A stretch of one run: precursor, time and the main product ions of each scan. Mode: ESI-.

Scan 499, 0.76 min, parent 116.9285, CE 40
• 73.0296,3
• 89.0239,1
• 99.9259,14
• 116.9286,100

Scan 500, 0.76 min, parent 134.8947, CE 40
• 45.3885,9
• 50.7260,9
• 51.2202,9
• 66.5504,14
• 93.0348,18
• 93.0458,100
• 99.9255,45

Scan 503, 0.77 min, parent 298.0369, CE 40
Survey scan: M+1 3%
• 118.9926,100
• 162.9824,61
• 202.0789,34
• 203.0829,6

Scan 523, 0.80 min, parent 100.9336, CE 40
• 51.0695,20
• 58.0299,100
• 83.9309,45

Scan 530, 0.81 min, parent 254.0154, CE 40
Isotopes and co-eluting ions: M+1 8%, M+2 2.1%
• 61.9884,100
• 62.9856,5
• 202.0788,33
• 203.0821,5

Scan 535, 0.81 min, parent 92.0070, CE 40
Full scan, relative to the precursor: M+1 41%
• 44.9982,97
• 46.0016,100

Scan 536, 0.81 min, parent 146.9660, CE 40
• 61.9884,100
• 102.9316,15
• 146.9662,6

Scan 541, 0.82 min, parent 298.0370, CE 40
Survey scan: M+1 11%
• 78.9192,3
• 118.9926,100
• 162.9823,63
• 202.0789,46
• 203.0808,7

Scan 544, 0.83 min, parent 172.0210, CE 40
• 134.0473,100

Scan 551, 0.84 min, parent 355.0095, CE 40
• 116.9286,8
• 118.9926,100
• 162.9825,66
• 202.0788,33
• 203.0827,5

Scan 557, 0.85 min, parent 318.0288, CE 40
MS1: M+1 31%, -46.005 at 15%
• 100.9336,18
• 116.9286,88
• 125.9652,6
• 202.0789,100
• 203.0836,16
• 236.0021,8
• 238.0180,12
• 251.9982,16
• 282.0068,9
• 318.0290,100

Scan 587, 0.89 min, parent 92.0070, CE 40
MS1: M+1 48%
• 44.9982,91
• 46.0016,100

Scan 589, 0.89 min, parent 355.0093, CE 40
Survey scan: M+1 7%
• 116.9285,3
• 118.9926,100
• 162.9824,64
• 202.0788,18
• 203.0833,3

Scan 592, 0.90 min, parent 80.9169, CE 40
• 47.9695,1
• 80.9168,100

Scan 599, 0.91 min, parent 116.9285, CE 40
• 59.0138,1
• 73.0294,4
• 89.0245,1
• 99.9259,14
• 116.9286,100

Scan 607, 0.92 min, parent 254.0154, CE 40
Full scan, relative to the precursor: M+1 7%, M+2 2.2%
• 61.9884,100
• 62.9854,6
• 80.9168,58
• 202.0789,6

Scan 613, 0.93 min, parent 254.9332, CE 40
• 61.9884,100
• 62.9854,5
• 80.9168,46
• 202.0787,6

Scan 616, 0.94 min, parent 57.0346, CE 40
• 57.0345,100

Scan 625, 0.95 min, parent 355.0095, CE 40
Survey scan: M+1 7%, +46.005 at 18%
• 116.9285,4
• 118.9926,100
• 162.9825,70
• 202.0788,25
• 203.0824,4

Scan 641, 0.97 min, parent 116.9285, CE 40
• 59.0139,1
• 73.0298,2
• 99.9258,11
• 116.9286,100

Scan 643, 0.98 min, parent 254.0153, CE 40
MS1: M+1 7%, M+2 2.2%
• 61.9883,100
• 62.9854,5
• 202.0787,5

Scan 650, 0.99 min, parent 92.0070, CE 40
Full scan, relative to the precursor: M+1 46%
• 44.9982,90
• 46.0016,100
• 61.0207,9

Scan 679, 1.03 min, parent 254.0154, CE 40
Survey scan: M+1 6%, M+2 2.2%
• 61.9884,100
• 62.9855,5
• 202.0789,13

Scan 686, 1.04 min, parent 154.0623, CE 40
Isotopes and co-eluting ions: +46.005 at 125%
• 43.3126,4
• 50.8517,3
• 61.0206,100
• 74.0239,23
• 81.8263,4
• 92.0346,29

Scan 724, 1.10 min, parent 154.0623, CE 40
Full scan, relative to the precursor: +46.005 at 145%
• 51.9428,5
• 55.0300,5
• 61.0206,100
• 74.0238,29
• 92.0345,41

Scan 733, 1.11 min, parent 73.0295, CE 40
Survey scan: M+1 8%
• 72.9933,1
• 73.0295,100

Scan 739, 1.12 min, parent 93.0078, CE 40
• 44.9982,85
• 47.0024,100
• 65.0147,11
• 66.0098,13

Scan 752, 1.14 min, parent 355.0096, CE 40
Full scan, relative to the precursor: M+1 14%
• 118.9926,100
• 162.9825,65
• 202.0791,52
• 203.0824,7

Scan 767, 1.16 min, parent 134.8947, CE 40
• 92.0255,1
• 99.9258,2
• 134.8947,100

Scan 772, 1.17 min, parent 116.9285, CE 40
• 73.0295,100
• 99.0088,10
• 99.9259,10
• 116.9286,77

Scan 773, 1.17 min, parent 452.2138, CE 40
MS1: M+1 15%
• 61.9884,100
• 202.0790,29
• 203.0824,5

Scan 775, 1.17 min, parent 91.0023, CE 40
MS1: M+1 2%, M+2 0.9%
• 44.9982,79
• 47.0025,100
• 65.0147,12
• 66.0098,16
• 71.9012,5

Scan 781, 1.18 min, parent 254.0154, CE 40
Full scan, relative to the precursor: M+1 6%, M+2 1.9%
• 61.9884,100
• 62.9856,5
• 202.0789,57
• 203.0818,10
• 227.0629,7

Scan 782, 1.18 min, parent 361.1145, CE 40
• 61.9883,4
• 116.9290,6
• 161.0820,19
• 202.0789,100
• 202.1032,4
• 203.0828,10

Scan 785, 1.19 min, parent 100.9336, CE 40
• 59.0139,92
• 66.1774,24
• 80.4911,28
• 83.9309,100
• 95.2862,23

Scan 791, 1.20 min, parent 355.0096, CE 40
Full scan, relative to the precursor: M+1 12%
• 100.9333,3
• 116.9287,6
• 118.9926,100
• 162.9824,86
• 202.0790,72
• 203.0832,9

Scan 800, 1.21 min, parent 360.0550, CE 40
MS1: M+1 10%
• 68.9958,48
• 112.9857,100
• 202.0787,35
• 203.0826,5

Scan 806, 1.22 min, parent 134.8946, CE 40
• 99.9257,3
• 134.8947,100

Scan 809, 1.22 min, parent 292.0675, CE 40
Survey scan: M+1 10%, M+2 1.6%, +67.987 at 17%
• 59.0139,22
• 68.9958,47
• 71.0139,5
• 112.0400,5
• 112.9857,100
• 113.0438,6
• 202.0790,65
• 203.0830,14
• 221.1554,8
• 236.1052,8

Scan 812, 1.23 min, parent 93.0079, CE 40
• 44.9982,100
• 47.0024,98
• 65.0144,8
• 66.0098,9

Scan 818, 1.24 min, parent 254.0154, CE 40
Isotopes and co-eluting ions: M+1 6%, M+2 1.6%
• 61.9884,100
• 62.9857,6
• 202.0789,56
• 203.0831,8

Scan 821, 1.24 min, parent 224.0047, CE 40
• 61.9884,100
• 202.0788,55
• 203.0828,8

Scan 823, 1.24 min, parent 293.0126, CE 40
• 59.0139,4
• 68.9958,48
• 112.9856,100
• 202.0789,50
• 203.0817,9
• 220.1469,4
• 221.1545,6
• 236.1058,5

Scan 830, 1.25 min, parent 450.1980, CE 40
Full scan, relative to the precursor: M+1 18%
• 61.9884,100
• 202.0788,13

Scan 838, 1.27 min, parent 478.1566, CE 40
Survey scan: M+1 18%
• 61.9884,100
• 138.0561,12
• 202.0789,27
• 203.0822,4
• 432.1520,10

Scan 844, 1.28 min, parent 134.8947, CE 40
• 93.0202,1
• 99.9259,2
• 134.8947,100

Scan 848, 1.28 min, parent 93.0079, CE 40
• 44.9982,86
• 47.0024,100
• 65.0149,4
• 69.8798,5

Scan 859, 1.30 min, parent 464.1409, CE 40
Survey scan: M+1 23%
• 61.9884,100
• 202.0786,9

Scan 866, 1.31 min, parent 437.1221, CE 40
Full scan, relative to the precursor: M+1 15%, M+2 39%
• 61.9884,4
• 72.9562,4
• 157.0366,6
• 202.0789,100
• 203.0840,16
• 269.1074,4
• 395.9025,4
• 401.1467,19
• 437.1190,22

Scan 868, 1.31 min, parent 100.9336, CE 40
• 43.0071,14
• 53.0277,16
• 59.0138,21
• 83.9308,100

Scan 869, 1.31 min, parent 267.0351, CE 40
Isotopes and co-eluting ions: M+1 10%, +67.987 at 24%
• 87.0089,11
• 97.0044,35
• 114.0308,27
• 116.9283,23
• 151.9967,10
• 157.0367,84
• 202.0788,100
• 203.0827,14
• 234.9561,22
• 249.9436,11

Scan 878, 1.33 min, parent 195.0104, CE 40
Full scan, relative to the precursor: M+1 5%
• 97.0043,30
• 100.0184,6
• 114.0310,17
• 116.9288,11
• 130.9928,19
• 157.0368,100
• 176.8958,48

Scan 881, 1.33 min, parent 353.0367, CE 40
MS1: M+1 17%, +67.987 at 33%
• 97.0043,29
• 114.0309,29
• 140.0103,4
• 157.0367,100
• 202.0789,42
• 203.0819,6
• 237.9985,7

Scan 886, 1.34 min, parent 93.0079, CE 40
• 44.9982,94
• 47.0025,100
• 56.0281,5
• 65.0147,14
• 66.0100,15

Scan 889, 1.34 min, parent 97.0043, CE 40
• 41.9986,22
• 87.9542,5
• 97.0043,100

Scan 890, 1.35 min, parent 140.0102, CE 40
• 41.9987,9
• 57.2633,4
• 58.6176,5
• 85.0080,4
• 97.0044,100

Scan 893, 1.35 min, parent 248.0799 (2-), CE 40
• 79.9575,3
• 112.9860,4
• 176.9935,3
• 184.0018,66
• 184.5039,17
• 185.0068,3
• 191.0091,3
• 202.0787,56
• 203.0826,10
• 248.0800,100

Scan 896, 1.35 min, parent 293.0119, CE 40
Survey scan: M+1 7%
• 68.9959,7
• 97.0047,11
• 112.9854,20
• 114.0309,12
• 157.0367,67
• 202.0788,100
• 203.0833,17
• 221.1548,10
• 225.0238,14
• 236.1059,8

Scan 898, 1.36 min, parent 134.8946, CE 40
• 66.0096,1
• 79.9574,1
• 99.9258,2
• 108.0306,1
• 134.8947,100

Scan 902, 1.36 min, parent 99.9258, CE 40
• 43.8885,1
• 52.7601,1
• 72.9932,4
• 96.2658,1
• 99.9258,100

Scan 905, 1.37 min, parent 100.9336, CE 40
• 83.9308,100
• 84.9315,18

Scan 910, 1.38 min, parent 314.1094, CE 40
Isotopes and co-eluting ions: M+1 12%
• 61.9884,100
• 202.0788,33
• 203.0826,6

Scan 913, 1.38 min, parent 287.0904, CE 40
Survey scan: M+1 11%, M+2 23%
• 52.9046,4
• 68.9957,49
• 112.9856,93
• 125.0245,58
• 130.9064,4
• 182.9692,4
• 202.0788,100
• 203.0824,14
• 227.0550,5
• 232.9249,9

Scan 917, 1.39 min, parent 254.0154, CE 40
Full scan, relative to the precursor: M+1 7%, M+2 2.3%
• 61.9884,100
• 62.9855,5
• 184.0019,5
• 202.0788,68
• 203.0826,10

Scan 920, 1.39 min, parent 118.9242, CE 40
• 73.0289,1
• 118.9243,100

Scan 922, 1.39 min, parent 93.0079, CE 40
• 44.9982,73
• 46.0016,5
• 47.0025,100
• 65.0144,11
• 66.0099,9
• 68.9329,4

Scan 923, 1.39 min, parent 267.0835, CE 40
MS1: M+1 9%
• 61.9884,100
• 202.0788,83
• 203.0826,11
• 223.0399,6
• 252.0422,30

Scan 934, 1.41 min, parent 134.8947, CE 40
• 66.0097,1
• 77.0044,1
• 99.9259,3
• 134.8947,100

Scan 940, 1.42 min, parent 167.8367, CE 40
• 41.5957,72
• 41.9723,66
• 44.0543,75
• 56.3855,67
• 67.8430,69
• 71.2595,62
• 126.8810,100
• 133.5304,74

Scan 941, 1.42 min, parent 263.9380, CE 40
• 77.0044,16
• 103.9376,6
• 116.9440,4
• 131.9324,8
• 175.9408,5
• 202.0789,100
• 203.0831,16
• 207.9489,8
• 218.9405,5
• 219.9485,12

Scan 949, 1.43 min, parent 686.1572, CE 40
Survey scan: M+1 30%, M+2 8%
• 243.0296,5
• 271.0246,7
• 272.0285,6
• 299.0198,11
• 300.0242,15
• 301.0310,4
• 314.0433,15
• 315.0481,28
• 316.0544,11
• 624.1649,100

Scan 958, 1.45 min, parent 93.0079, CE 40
• 44.9982,90
• 47.0024,100
• 65.0146,13
• 66.0098,9
• 66.9554,5

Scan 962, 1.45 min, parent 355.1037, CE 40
• 78.9859,7
• 118.9926,35
• 133.0506,4
• 162.9826,25
• 174.0170,12
• 181.0181,7
• 202.0544,3
• 202.0788,100
• 203.0824,14
• 355.1038,24

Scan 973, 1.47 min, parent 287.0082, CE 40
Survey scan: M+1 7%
• 68.9959,6
• 79.9573,3
• 94.9808,100
• 112.9854,8
• 202.0789,46
• 203.0829,7
• 227.0595,4

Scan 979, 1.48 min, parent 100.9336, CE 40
• 58.3507,15
• 83.9310,100
• 94.3635,16

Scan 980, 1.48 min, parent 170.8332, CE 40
• 40.4116,4
• 109.9165,5
• 127.0768,5
• 147.7324,3
• 168.6516,3
• 170.8333,100

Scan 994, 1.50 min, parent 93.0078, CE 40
• 44.9982,69
• 46.0016,4
• 47.0024,100
• 65.0146,6
• 66.0099,10
• 72.9391,4

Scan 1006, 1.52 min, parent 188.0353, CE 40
• 84.9386,44
• 85.9464,47
• 97.9465,92
• 113.9413,47
• 114.9492,75
• 129.9364,86
• 141.8679,66
• 142.9442,100
• 144.0455,95
• 175.9417,92

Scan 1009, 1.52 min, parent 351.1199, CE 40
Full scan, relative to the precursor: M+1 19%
• 61.9885,7
• 116.9286,11
• 151.0258,6
• 166.0513,7
• 202.0788,100
• 203.0831,15
• 227.0588,6
• 267.0737,9
• 307.1302,19
• 351.1193,32

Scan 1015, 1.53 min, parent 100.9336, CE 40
• 70.8868,14
• 83.9310,100

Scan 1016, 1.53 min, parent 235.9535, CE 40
• 61.9884,100
• 101.9413,5
• 202.0789,46
• 203.0819,8

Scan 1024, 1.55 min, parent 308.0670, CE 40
• 132.0303,5
• 134.0461,13
• 135.0320,58
• 135.0533,58
• 202.0788,100
• 203.0829,16
• 250.0728,5
• 270.1029,6
• 272.0849,64

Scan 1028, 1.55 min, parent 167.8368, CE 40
• 55.3831,57
• 60.2101,57
• 73.7102,69
• 94.9807,100
• 159.7235,74

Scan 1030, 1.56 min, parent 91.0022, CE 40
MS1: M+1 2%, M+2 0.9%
• 44.9982,68
• 47.0025,100
• 65.0146,10
• 66.0098,11

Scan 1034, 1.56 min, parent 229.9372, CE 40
• 95.9523,11
• 112.9862,13
• 113.9897,13
• 140.9500,12
• 141.9578,13
• 173.9477,12
• 184.9401,12
• 185.9473,24
• 202.0788,100
• 203.0827,18

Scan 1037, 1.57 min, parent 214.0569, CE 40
• 61.9884,48
• 159.8924,9
• 177.8832,3
• 177.9033,100
• 202.0790,59
• 203.0829,13

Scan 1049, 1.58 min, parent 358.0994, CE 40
• 61.9884,100
• 202.0789,44
• 203.0828,6

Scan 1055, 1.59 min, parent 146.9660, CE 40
• 58.9589,6
• 61.9884,100
• 71.0504,5
• 100.9339,4
• 101.0608,9
• 102.9317,20
• 102.9486,7
• 146.9664,6

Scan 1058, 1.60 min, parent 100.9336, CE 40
• 58.5834,16
• 64.2462,15
• 69.8645,14
• 83.9307,100

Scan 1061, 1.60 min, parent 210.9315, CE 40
• 68.9958,8
• 92.9282,7
• 94.9252,6
• 100.9578,3
• 112.9861,8
• 142.9989,7
• 160.8403,4
• 202.0790,100
• 203.0824,14

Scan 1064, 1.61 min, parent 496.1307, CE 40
• 61.9884,91
• 139.0397,3
• 184.0267,3
• 202.0789,100
• 203.0838,17
• 468.6775,3

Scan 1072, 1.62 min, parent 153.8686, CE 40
• 54.0419,22
• 72.0019,24
• 101.0182,28
• 109.9586,22
• 114.0563,72
• 118.8999,91
• 120.8973,100

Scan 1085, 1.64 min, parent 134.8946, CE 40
• 44.9090,8
• 61.0862,9
• 93.0348,17
• 99.9258,100
• 101.9165,8
• 101.9244,17
• 120.8978,14

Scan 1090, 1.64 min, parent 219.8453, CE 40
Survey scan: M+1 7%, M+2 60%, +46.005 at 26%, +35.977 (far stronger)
• 99.9260,2
• 201.8344,2
• 201.9417,2
• 202.0788,38
• 203.0833,6
• 219.8455,100

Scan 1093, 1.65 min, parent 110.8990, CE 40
• 41.2991,77
• 48.4954,67
• 55.5608,70
• 99.5337,74
• 110.8992,100

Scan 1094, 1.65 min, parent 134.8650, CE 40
• 58.0925,3
• 66.0095,3
• 72.4028,3
• 76.9522,3
• 109.5122,3
• 120.6456,3
• 134.8654,100

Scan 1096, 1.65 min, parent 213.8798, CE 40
• 88.0409,4
• 193.1582,4
• 198.1337,4
• 202.0788,100
• 203.0825,14

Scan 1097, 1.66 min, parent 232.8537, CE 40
• 53.2857,4
• 58.7486,3
• 59.5279,3
• 68.2571,3
• 76.2243,3
• 118.1475,4
• 202.0788,100
• 203.0827,17

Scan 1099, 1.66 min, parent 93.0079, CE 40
• 44.9982,87
• 47.0024,100
• 65.0146,12
• 66.0099,10

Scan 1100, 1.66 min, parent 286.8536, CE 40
• 100.0973,3
• 118.9308,11
• 131.1029,3
• 147.9585,3
• 173.0490,3
• 193.9607,4
• 202.0788,100
• 203.0823,16
• 244.9203,3
• 278.7236,3

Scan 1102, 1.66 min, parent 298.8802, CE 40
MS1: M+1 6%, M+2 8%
• 128.9596,100
• 130.9574,42
• 202.0790,59
• 203.0821,7
• 227.0508,9

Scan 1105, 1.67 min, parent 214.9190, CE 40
• 128.9596,12
• 130.9581,9
• 202.0788,100
• 203.0828,17

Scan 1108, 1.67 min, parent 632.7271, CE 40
• 128.9596,100
• 202.0789,22
• 212.9208,12
• 296.8822,36
• 380.8424,5

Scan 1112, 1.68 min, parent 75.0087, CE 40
• 43.1711,6
• 52.6470,4
• 75.0088,100

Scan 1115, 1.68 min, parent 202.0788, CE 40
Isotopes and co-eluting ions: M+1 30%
• 56.8926,3
• 74.0249,4
• 86.8995,3
• 100.1259,3
• 116.0509,7
• 118.9312,5
• 121.1023,3
• 202.0789,100

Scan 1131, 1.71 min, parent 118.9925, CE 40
• 44.9983,52
• 118.9925,100

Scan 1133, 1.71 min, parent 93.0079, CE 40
• 44.9982,79
• 47.0025,100
• 65.0148,6
• 66.0099,9

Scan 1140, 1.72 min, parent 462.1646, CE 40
• 61.9353,4
• 116.0720,5
• 155.0819,5
• 202.0788,100
• 203.0826,17
• 310.1185,6
• 325.6841,4
• 378.2024,10
• 416.1593,41

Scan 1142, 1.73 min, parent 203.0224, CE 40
• 131.0377,42
• 142.8868,3
• 159.0327,100
• 203.0223,20

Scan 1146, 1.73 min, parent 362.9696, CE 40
• 110.8992,6
• 118.9309,5
• 118.9927,15
• 168.9893,30
• 171.0619,3
• 202.0787,100
• 203.0837,17
• 240.1052,3
• 318.9797,34

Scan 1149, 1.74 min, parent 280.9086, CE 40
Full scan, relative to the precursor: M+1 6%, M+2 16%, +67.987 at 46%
• 93.9370,3
• 112.9856,100
• 128.9598,16
• 202.0786,93
• 203.0838,14

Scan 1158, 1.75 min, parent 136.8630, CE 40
• 87.8667,1
• 92.9201,2
• 93.0346,5
• 93.0457,1
• 136.8629,100

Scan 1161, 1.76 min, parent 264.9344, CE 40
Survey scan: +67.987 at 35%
• 68.9958,14
• 112.9856,100
• 170.0069,3
• 202.0789,74
• 202.1032,4
• 203.0831,10

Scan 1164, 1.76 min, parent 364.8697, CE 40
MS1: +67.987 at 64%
• 81.8683,3
• 89.9677,3
• 109.9021,3
• 112.9856,77
• 128.9597,10
• 196.9476,4
• 202.0788,100
• 203.0829,11
• 234.9142,4

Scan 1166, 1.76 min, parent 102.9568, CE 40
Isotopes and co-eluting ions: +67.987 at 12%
• 44.9983,60
• 57.0347,33
• 59.0140,81
• 102.9570,100

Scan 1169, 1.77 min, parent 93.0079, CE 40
• 44.9982,85
• 47.0025,100
• 65.0147,10
• 66.0099,9

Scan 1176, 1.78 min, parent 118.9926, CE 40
• 59.0139,100
• 71.0139,5
• 89.0248,6
• 101.0243,5
• 118.9927,21

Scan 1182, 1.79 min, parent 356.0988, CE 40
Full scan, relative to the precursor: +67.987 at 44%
• 61.9885,4
• 73.0944,3
• 108.0455,47
• 133.0512,5
• 143.9571,3
• 150.0561,63
• 151.0263,9
• 202.0790,100
• 203.0822,9
• 288.0847,5

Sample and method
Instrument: Thermo Orbitrap Exploris 240
Run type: pooled QC
Sample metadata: tissue factor: Pooled Sample; treatment factor: No Treatment; chromatography: HILIC; Acquity BEH (50 mm length × 2.1 mm i.d. 1.7 µm particle size); material: Plant
Title: Untargeted analysis of Gastrolobium bilobum
